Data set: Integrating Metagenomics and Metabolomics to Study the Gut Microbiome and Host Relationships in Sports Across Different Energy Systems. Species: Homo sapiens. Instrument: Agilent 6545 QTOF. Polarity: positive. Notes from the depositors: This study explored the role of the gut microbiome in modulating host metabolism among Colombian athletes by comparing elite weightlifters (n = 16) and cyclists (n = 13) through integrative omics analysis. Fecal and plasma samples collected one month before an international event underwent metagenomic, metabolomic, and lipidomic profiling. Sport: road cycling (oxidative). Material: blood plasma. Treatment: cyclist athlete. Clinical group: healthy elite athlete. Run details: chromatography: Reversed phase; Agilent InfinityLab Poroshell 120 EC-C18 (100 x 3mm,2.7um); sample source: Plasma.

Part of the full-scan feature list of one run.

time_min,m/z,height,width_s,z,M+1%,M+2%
12.65,820.620,1.6e3,6,-,-,-
12.65,820.583,1.6e3,11,-,-,-
12.65,315.196,1.6e3,11,-,-,-
12.65,785.708,1.5e3,27,-,-,-
12.67,355.285,4.0e3,4,-,-,-
12.67,395.279,3.6e3,6,-,-,-
12.67,502.331,1.6e3,5,-,-,-
12.68,301.216,3.5e3,5,-,-,-
12.68,540.427,2.7e3,4,1,41,-
12.68,149.059,2.7e3,12,-,-,-
12.68,781.590,1.5e3,12,-,-,-
12.68,372.348,1.5e3,7,-,-,-
12.70,546.375,2.5e3,7,2,64,-
12.70,613.453,1.8e3,4,1,60,-
12.70,271.320,1.3e3,25,-,-,-
12.73,71.940,2.6e3,36,-,-,-
12.73,569.427,2.5e3,8,1,38,-
12.73,67.999,1.5e3,9,-,-,-
12.75,536.372,6.4e3,8,1,27,16
12.75,524.366,4.6e3,7,2,45,-
12.75,525.400,3.8e3,6,-,-,-
12.75,493.835,2.2e3,6,-,-,-
12.77,502.348,4.9e3,8,2,51,-
12.77,228.233,1.8e3,4,-,-,-
12.78,480.335,7.0e3,7,-,-,-
12.78,768.554,1.6e3,6,-,-,-
12.78,57.070,1.4e3,17,-,-,-
12.78,478.351,1.3e3,9,-,-,-
12.80,487.231,4.8e3,7,1,26,-
12.80,385.293,4.7e3,7,1,34,-
12.80,363.311,4.3e3,7,1,29,-
12.80,311.295,4.2e3,5,-,-,-
12.80,503.206,3.5e3,7,-,-,-
12.80,481.374,3.5e3,5,-,-,-
12.80,161.096,2.9e3,5,-,-,-
12.80,465.249,2.9e3,8,-,-,-
12.80,942.637,2.1e3,7,1,44,-
12.80,459.324,1.8e3,7,-,-,-
12.80,526.401,1.5e3,6,-,-,-
12.80,158.154,1.5e3,26,-,-,-
12.80,283.226,1.4e3,5,-,-,-
12.80,883.499,1.3e3,43,-,-,-
12.82,437.348,6.3e3,6,1,25,-
12.82,191.143,3.5e3,5,-,-,-
12.82,305.270,2.8e3,7,-,-,-
12.82,355.286,2.6e3,5,-,-,-
12.82,471.823,2.3e3,9,2,54,-
12.82,380.338,1.9e3,8,-,-,-
12.82,327.251,1.4e3,8,-,-,-
12.83,341.306,9.9e3,4,1,24,-
12.83,482.325,8.8e3,5,1,34,-
12.83,534.392,4.6e3,5,1,31,25
12.83,496.377,4.2e3,6,1,33,-
12.83,898.610,4.1e3,7,1,47,-
12.83,395.277,3.7e3,6,-,-,-
12.83,458.322,2.9e3,8,2,77,-
12.83,480.837,2.0e3,8,-,-,-
12.83,772.468,1.6e3,7,-,-,-
12.83,810.652,1.5e3,5,-,-,-
12.83,177.112,1.5e3,30,-,-,-
12.83,410.369,1.4e3,10,-,-,-
12.83,96.938,1.3e3,22,-,-,-
12.83,111.117,1.3e3,12,-,-,-
12.85,449.809,3.0e3,9,2,45,-
12.85,89.060,2.9e3,8,-,-,-
12.85,227.201,1.8e3,11,-,-,-
12.85,366.323,1.7e3,5,-,-,-
12.85,89.940,1.5e3,21,-,-,-
12.85,151.096,1.4e3,10,-,-,-
12.87,854.584,9.9e3,8,1,56,20
12.87,195.122,1.9e3,15,-,-,-
12.87,228.232,1.7e3,4,-,-,-
12.87,427.795,1.3e3,5,-,-,-
12.88,427.391,2.4e3,5,-,-,-
12.88,728.443,1.7e3,9,-,-,-
12.88,249.185,1.4e3,10,-,-,-
12.90,920.451,1.7e3,24,-,-,-
12.92,506.361,6.0e3,5,-,-,-
12.92,825.559,1.3e3,9,-,-,-
12.93,646.279,7.4e3,6,1,56,23
12.93,98.984,6.6e3,9,-,-,-
12.93,104.107,6.5e3,5,-,-,-
12.93,623.291,5.0e3,5,1,42,-
12.93,626.296,4.9e3,6,1,35,39
12.93,487.280,3.2e3,4,-,-,-
12.93,606.287,3.1e3,6,-,-,-
12.93,869.373,2.5e3,4,-,-,-
12.93,259.169,2.3e3,3,-,-,-
12.93,240.100,2.2e3,4,-,-,-
12.93,607.292,2.0e3,6,-,-,-
12.93,592.348,2.0e3,5,-,-,-
12.93,368.426,1.7e3,7,-,-,-
12.93,616.267,1.5e3,4,-,-,-
12.93,833.352,1.4e3,5,-,-,-
12.93,551.393,1.3e3,12,2,71,-
12.93,618.263,1.3e3,4,-,-,-
12.95,407.337,3.5e3,5,-,-,-
12.95,662.252,2.0e3,6,-,-,-
12.95,619.296,1.9e3,4,-,-,-
12.95,387.326,1.8e3,5,-,-,-
12.97,429.319,6.1e3,7,1,25,-
12.97,424.363,4.5e3,7,1,33,-
12.97,405.337,3.3e3,4,-,-,-
12.97,395.242,2.3e3,7,-,-,-
12.97,502.329,1.4e3,11,-,-,-
12.97,230.248,1.4e3,16,-,-,-
12.97,263.238,1.4e3,17,-,-,-
12.98,531.258,3.9e3,6,-,-,-
12.98,547.231,2.0e3,6,-,-,-
12.98,429.337,1.5e3,20,-,-,-
12.98,908.506,1.5e3,32,-,-,-
12.98,881.482,1.4e3,13,-,-,-
12.98,445.293,1.3e3,4,-,-,-
12.98,503.334,1.3e3,19,-,-,-
13.00,747.601,1.4e3,8,-,-,-
13.00,661.453,1.3e3,13,-,-,-
13.01,141.114,1.6e3,33,-,-,-
13.03,163.112,3.4e3,5,-,-,-
13.03,311.166,1.6e3,6,-,-,-
13.05,232.170,4.1e3,5,-,-,-
13.05,311.295,2.1e3,12,-,-,-
13.05,105.070,1.9e3,15,-,-,-
13.05,607.182,1.8e3,9,-,-,-
13.05,620.495,1.6e3,24,-,-,-
13.05,281.051,1.4e3,6,-,-,-
13.05,805.610,1.3e3,16,-,-,-
13.06,339.346,3.4e3,17,-,-,-
13.06,617.427,2.6e3,11,1,42,-
13.06,57.070,1.6e3,29,-,-,-
13.06,445.332,1.3e3,14,-,-,-
13.06,666.434,1.3e3,4,-,-,-
13.08,468.390,6.4e3,7,1,22,-
13.08,381.207,2.5e3,4,-,-,-
13.08,905.482,2.4e3,31,1,80,-
13.08,149.036,1.6e3,7,-,-,-
13.08,123.117,1.5e3,15,-,-,-
13.10,575.284,4.7e3,8,1,40,-
13.10,573.401,3.2e3,7,1,54,-
13.10,112.100,1.6e3,26,-,-,-
13.10,451.363,1.5e3,7,-,-,-
13.10,118.967,1.4e3,17,-,-,-
13.10,132.102,1.3e3,10,-,-,-
13.10,474.349,1.3e3,5,-,-,-
13.11,463.342,2.3e3,15,1,46,-
13.11,191.143,2.2e3,5,-,-,-
13.11,249.186,2.2e3,5,-,-,-
13.11,880.480,1.9e3,28,-,-,-
13.11,95.086,1.6e3,8,-,-,-
13.11,102.955,1.5e3,8,-,-,-
13.11,75.954,1.4e3,40,-,-,-
13.11,150.112,1.3e3,14,-,-,-
13.13,504.307,7.7e3,4,-,-,-
13.13,464.314,4.2e3,4,-,-,-
13.13,619.492,3.5e3,14,-,-,-
13.13,483.369,3.5e3,5,-,-,-
13.13,538.245,3.3e3,4,1,41,-
13.13,505.351,2.8e3,8,-,-,-
13.13,768.551,2.7e3,7,-,-,-
13.13,310.312,2.1e3,4,-,-,-
13.13,221.191,2.1e3,6,-,-,-
13.13,247.206,2.1e3,15,-,-,-
13.13,491.374,1.8e3,4,-,-,-
13.13,323.278,1.7e3,6,-,-,-
13.13,147.081,1.7e3,13,-,-,-
13.13,223.170,1.5e3,5,-,-,-
13.13,465.358,1.4e3,12,-,-,-
13.15,360.290,8.1e3,4,-,-,-
13.15,279.233,5.1e3,7,1,17,-
13.15,304.228,4.3e3,4,-,-,-
13.15,529.375,4.1e3,8,1,34,-
13.15,904.478,3.8e3,14,-,-,-
13.15,882.493,2.6e3,15,-,-,-
13.15,421.332,2.6e3,4,-,-,-
13.15,291.232,2.4e3,16,-,-,-
13.15,210.186,1.6e3,4,-,-,-
13.15,406.331,1.5e3,15,-,-,-
13.15,889.530,1.4e3,31,1,86,-
13.16,485.349,3.7e3,8,1,43,-
13.16,414.321,2.4e3,11,-,-,-
13.16,517.372,1.7e3,4,-,-,-
13.16,831.570,1.3e3,20,-,-,-
13.18,512.416,5.6e3,6,1,28,-
13.18,441.321,3.6e3,6,-,-,-
13.18,271.154,2.1e3,9,-,-,-
13.18,798.598,1.8e3,38,-,-,-
13.18,165.091,1.4e3,36,-,-,-
13.20,458.348,9.0e3,7,1,43,-
13.20,397.296,2.0e3,9,-,-,-
13.20,680.217,1.5e3,7,-,-,-
13.20,315.181,1.4e3,12,-,-,-
13.21,550.829,7.4e3,5,2,75,-
13.21,125.000,6.6e3,6,-,-,-
13.21,869.374,6.3e3,7,1,53,-
13.21,797.038,5.8e3,4,2,80,-
13.21,580.292,5.7e3,7,1,46,59
13.21,619.295,4.9e3,6,1,53,30
13.21,566.340,3.2e3,8,-,-,-
13.21,1091.701,3.0e3,6,1,64,-
13.21,1066.706,2.7e3,4,-,-,-
13.21,166.063,2.6e3,4,-,-,-
